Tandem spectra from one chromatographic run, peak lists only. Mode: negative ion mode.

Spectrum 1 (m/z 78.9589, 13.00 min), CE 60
<pre>
62.964	1%;
78.959	100%
</pre>

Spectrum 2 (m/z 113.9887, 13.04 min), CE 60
<pre>
68.996	100%;
69.999	92%;
113.989	5%
</pre>

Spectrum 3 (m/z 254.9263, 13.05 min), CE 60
<pre>
78.959	100%;
112.986	2%;
186.939	30%
</pre>

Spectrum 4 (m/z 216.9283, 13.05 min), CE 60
<pre>
68.996	2%;
78.959	100%;
96.970	43%;
112.986	2%;
198.919	2%
</pre>

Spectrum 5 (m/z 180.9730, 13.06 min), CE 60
<pre>
68.996	100%;
78.959	7%;
84.991	1%;
86.986	21%;
92.994	2%;
112.986	41%;
136.984	1%
</pre>

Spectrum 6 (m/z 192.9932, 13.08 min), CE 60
<pre>
51.040	3%;
51.949	2%;
61.024	83%;
78.959	12%;
89.926	9%;
90.934	21%;
102.933	29%;
104.910	18%;
105.014	100%;
112.090	3%;
117.893	3%;
130.940	30%;
146.924	6%;
148.900	5%;
149.004	82%;
172.913	4%;
192.994	12%
</pre>

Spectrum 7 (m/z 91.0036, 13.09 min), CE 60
<pre>
59.596	91%;
82.691	100%
</pre>

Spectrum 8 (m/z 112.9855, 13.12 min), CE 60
<pre>
68.996	100%;
112.986	2%
</pre>

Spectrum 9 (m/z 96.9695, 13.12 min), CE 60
<pre>
78.959	100%;
96.970	9%
</pre>

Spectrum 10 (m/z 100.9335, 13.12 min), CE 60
<pre>
83.931	18%;
100.934	100%
</pre>

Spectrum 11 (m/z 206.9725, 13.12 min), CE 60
<pre>
58.972	2%;
59.014	2%;
71.014	2%;
73.030	3%;
75.003	99%;
78.959	75%;
79.957	3%;
83.117	2%;
94.051	2%;
94.993	9%;
95.917	2%;
118.993	100%;
128.948	2%;
161.045	3%;
162.895	14%;
162.983	83%;
206.973	14%
</pre>

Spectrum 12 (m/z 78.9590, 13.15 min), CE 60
<pre>
62.964	1%;
78.959	100%
</pre>

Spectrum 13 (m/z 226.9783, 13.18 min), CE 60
<pre>
62.964	4%;
68.996	21%;
78.959	100%;
86.994	1%;
96.969	2%;
102.989	2%;
104.984	1%;
112.986	7%;
130.984	3%;
136.932	36%;
150.948	1%;
158.979	1%;
164.927	17%;
180.922	15%
</pre>

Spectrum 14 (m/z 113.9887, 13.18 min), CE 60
<pre>
68.996	100%;
69.999	93%;
113.989	5%
</pre>

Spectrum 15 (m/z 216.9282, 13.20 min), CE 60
<pre>
68.996	1%;
78.959	100%;
96.970	43%;
198.918	2%
</pre>

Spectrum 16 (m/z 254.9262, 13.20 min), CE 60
<pre>
78.959	100%;
79.957	1%;
112.986	1%;
164.894	11%;
186.939	22%;
197.028	1%
</pre>

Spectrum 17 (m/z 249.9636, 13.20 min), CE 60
<pre>
58.991	7%;
60.987	24%;
61.988	2%;
68.996	100%;
69.999	30%;
78.959	14%;
83.891	2%;
95.963	2%;
96.970	2%;
112.986	38%;
113.989	43%;
136.933	2%;
154.974	21%;
155.977	25%;
180.922	2%
</pre>

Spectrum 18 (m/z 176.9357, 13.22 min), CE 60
<pre>
78.959	100%;
94.993	2%;
118.966	3%;
120.963	1%;
120.971	2%;
146.899	2%;
146.962	1%;
148.957	2%;
148.967	1%;
158.926	9%;
176.936	6%
</pre>

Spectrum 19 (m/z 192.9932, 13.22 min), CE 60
<pre>
61.024	90%;
75.996	3%;
78.959	16%;
79.957	4%;
84.966	2%;
86.916	2%;
86.950	3%;
87.034	2%;
88.011	2%;
89.926	7%;
90.934	11%;
102.910	3%;
102.934	20%;
103.064	2%;
104.909	19%;
105.014	100%;
120.955	6%;
125.001	3%;
130.940	17%;
146.924	4%;
149.004	90%;
192.993	16%
</pre>

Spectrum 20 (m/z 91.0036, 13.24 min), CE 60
<pre>
53.986	72%;
64.834	95%;
75.427	100%;
75.448	87%
</pre>

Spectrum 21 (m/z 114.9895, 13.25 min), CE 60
<pre>
68.996	100%;
69.999	3%;
97.931	4%;
114.990	2%
</pre>

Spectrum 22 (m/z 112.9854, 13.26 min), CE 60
<pre>
68.996	100%;
112.986	2%
</pre>

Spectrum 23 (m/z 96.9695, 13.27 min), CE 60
<pre>
78.959	100%;
96.970	9%
</pre>

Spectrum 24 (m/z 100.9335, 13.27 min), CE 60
<pre>
59.014	1%;
68.996	1%;
73.030	1%;
83.931	16%;
100.934	100%
</pre>

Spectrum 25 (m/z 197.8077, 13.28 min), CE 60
<pre>
61.988	5%;
68.996	2%;
160.842	37%;
162.839	100%;
197.808	31%
</pre>

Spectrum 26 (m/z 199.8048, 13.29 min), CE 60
<pre>
61.988	5%;
162.839	100%;
164.836	92%;
199.805	45%
</pre>

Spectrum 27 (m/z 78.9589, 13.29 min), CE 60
<pre>
62.964	1%;
78.959	100%
</pre>

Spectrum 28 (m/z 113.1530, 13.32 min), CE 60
<pre>
68.996	100%
</pre>

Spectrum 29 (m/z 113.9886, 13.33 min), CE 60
<pre>
68.013	1%;
68.996	100%;
69.999	93%;
113.989	5%
</pre>

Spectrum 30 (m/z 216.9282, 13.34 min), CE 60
<pre>
78.959	100%;
96.970	44%;
198.918	1%
</pre>

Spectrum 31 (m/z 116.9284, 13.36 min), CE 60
<pre>
99.926	88%;
116.929	100%
</pre>

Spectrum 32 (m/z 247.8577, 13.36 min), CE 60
<pre>
78.959	100%;
99.926	2%;
185.903	1%;
229.847	2%;
247.858	79%
</pre>

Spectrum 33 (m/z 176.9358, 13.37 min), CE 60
<pre>
78.959	100%;
158.925	9%;
176.936	6%
</pre>

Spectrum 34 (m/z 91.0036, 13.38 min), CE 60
<pre>
50.565	74%;
51.688	83%;
52.664	71%;
54.131	73%;
70.071	77%;
75.322	80%;
81.485	100%
</pre>

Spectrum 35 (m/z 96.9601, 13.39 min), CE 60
<pre>
78.959	100%;
96.960	2%
</pre>

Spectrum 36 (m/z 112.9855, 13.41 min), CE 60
<pre>
68.996	100%;
112.986	3%
</pre>

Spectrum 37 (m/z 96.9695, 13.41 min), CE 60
<pre>
78.959	100%;
96.970	9%
</pre>

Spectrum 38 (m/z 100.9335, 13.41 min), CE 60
<pre>
59.014	6%;
73.030	10%;
83.931	18%;
100.934	100%
</pre>

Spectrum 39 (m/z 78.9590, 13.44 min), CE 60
<pre>
62.964	1%;
78.959	100%
</pre>

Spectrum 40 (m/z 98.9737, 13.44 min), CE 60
<pre>
71.014	2%;
78.959	34%;
80.963	100%;
81.953	5%;
98.974	12%
</pre>

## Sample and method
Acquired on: Thermo Q Exactive Orbitrap
Preparation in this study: Freeze-dried leaf powder extracted with cold 80% ethanol, sonicated, dried and reconstituted in 50% methanol; UHPLC BEH C18 with water/methanol 0.1% formic acid gradient, Q Exactive Orbitrap, positive and negative modes.
Run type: pooled QC
Method: negative mode
This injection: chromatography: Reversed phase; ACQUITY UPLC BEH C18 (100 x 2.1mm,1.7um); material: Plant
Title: Untargeted metabolomics of Quercus ilex seedlings under drought and Phytophthora cinnamomi inoculation stresses
Accession: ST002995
